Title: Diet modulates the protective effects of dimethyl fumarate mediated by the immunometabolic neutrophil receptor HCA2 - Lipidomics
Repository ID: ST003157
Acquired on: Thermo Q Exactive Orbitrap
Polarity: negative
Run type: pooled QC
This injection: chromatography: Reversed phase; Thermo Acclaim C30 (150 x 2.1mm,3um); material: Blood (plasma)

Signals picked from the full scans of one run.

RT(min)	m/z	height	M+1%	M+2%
23.14	1003.8358	3.8e4	-	-
23.14	697.8891	3.7e4	-	-
23.34	969.8407	3.9e4	-	-
23.49	1081.8035	4.4e4	-	-
23.49	828.8523	3.8e4	48	-
23.59	765.8769	4.8e4	-	-
23.59	760.8635	3.5e4	-	-
23.61	1190.7566	4.8e4	-	-
23.68	826.8577	4.7e4	-	-
23.83	901.8531	4.1e4	-	-
23.83	935.8463	3.9e4	-	-
23.85	616.9303	1.1e5	-	-
23.87	1037.8285	3.6e4	-	-
23.95	731.8842	4.7e4	-	-
24.02	1222.0218	4.4e4	-	-
24.05	666.3687	7.8e4	41	-
24.05	1182.9614	4.3e4	-	-
24.05	650.3642	4.1e4	-	-
24.07	1258.7449	5.1e4	-	-
24.09	894.8453	4.4e4	-	-
24.17	1192.9893	4.8e4	84	-
24.22	1277.0823	3.6e4	-	-
24.24	1210.9933	4.0e4	-	-
24.31	998.8218	4.0e4	-	-
24.36	1204.7746	5.1e4	-	-
24.36	1333.1447	3.7e4	-	-
24.38	1127.9002	3.8e4	-	-
24.41	1164.9588	4.9e4	-	-
24.48	962.8341	3.9e4	-	-
24.48	1105.8154	3.7e4	-	-
24.58	1249.0503	4.2e4	-	-
24.65	867.8578	3.8e4	-	-
24.67	719.8610	4.1e4	-	-
24.69	1183.9645	3.8e4	-	-
24.72	799.8719	4.7e4	-	-
24.74	758.8698	5.3e4	-	-
24.74	1108.8949	3.7e4	-	-
24.81	1155.9323	3.8e4	-	-
24.92	1065.8190	4.2e4	-	-
24.92	1165.9597	4.0e4	-	-
24.97	1126.8979	4.7e4	-	-
24.97	679.3985	4.2e4	-	-
24.97	1250.0534	4.1e4	-	-
25.05	1465.9722	1.4e5	-	-
25.05	1565.9638	1.3e5	-	-
25.05	1365.9766	1.2e5	-	-
25.05	1665.9594	9.2e4	-	-
25.07	1211.9964	3.6e4	-	-
25.47	1154.9299	4.2e4	-	-
25.79	1554.7361	3.7e4	-	-
25.82	1136.9259	5.1e4	74	-
25.88	1065.8162	4.5e4	-	-
26.14	1465.9710	1.3e5	-	-
26.14	1565.9653	1.2e5	-	-
26.14	1765.9517	1.0e5	-	-
26.14	1365.9769	1.0e5	-	-
26.32	702.8775	4.7e4	-	-
26.69	1221.0187	3.8e4	-	-
27.03	997.8304	5.8e4	-	-
27.26	634.8889	4.9e4	-	-
27.26	566.9012	4.0e4	-	-
27.76	677.4002	1.4e5	-	-
27.76	666.3685	1.0e5	-	-
27.76	694.3999	8.2e4	-	-
27.76	638.3372	7.1e4	37	-
27.76	696.3973	6.4e4	-	-
27.76	722.4316	6.2e4	-	-
27.76	724.4294	4.6e4	-	-
27.76	750.4625	4.0e4	-	-
27.76	746.5121	3.8e4	-	-
27.76	752.4604	3.6e4	-	-
28.16	1079.8282	3.5e4	-	-
28.52	1124.7671	3.5e4	-	-
28.97	1465.9700	1.6e5	-	-
28.97	1565.9633	1.5e5	-	-
28.97	1665.9582	1.2e5	-	-
28.97	1365.9768	1.1e5	-	-
28.97	1265.9840	7.8e4	-	-
28.97	667.3716	4.1e4	-	-
29.58	1037.8262	3.7e4	-	-
29.67	728.5097	5.6e4	-	-
29.86	1465.9700	1.8e5	-	-
29.86	1565.9639	1.6e5	-	-
29.86	1365.9750	1.3e5	-	-
29.86	1265.9836	7.8e4	-	-
30.15	1066.8082	3.7e4	-	-
30.37	670.7320	5.3e4	-	-
30.37	469.7818	4.8e4	-	-
30.44	1565.9643	1.7e5	-	-
30.44	1465.9700	1.5e5	-	-
30.44	1365.9763	9.4e4	-	-
30.66	1201.7878	3.5e4	73	-
30.82	1326.7334	4.1e4	-	-
31.07	840.7925	3.6e4	-	-
31.40	700.4426	5.8e4	-	-
31.40	687.7604	4.6e4	-	-
31.40	844.5854	4.4e4	-	-
31.42	1272.7605	4.0e4	-	-
31.42	978.7601	3.5e4	-	-
31.58	521.8923	3.9e4	-	-
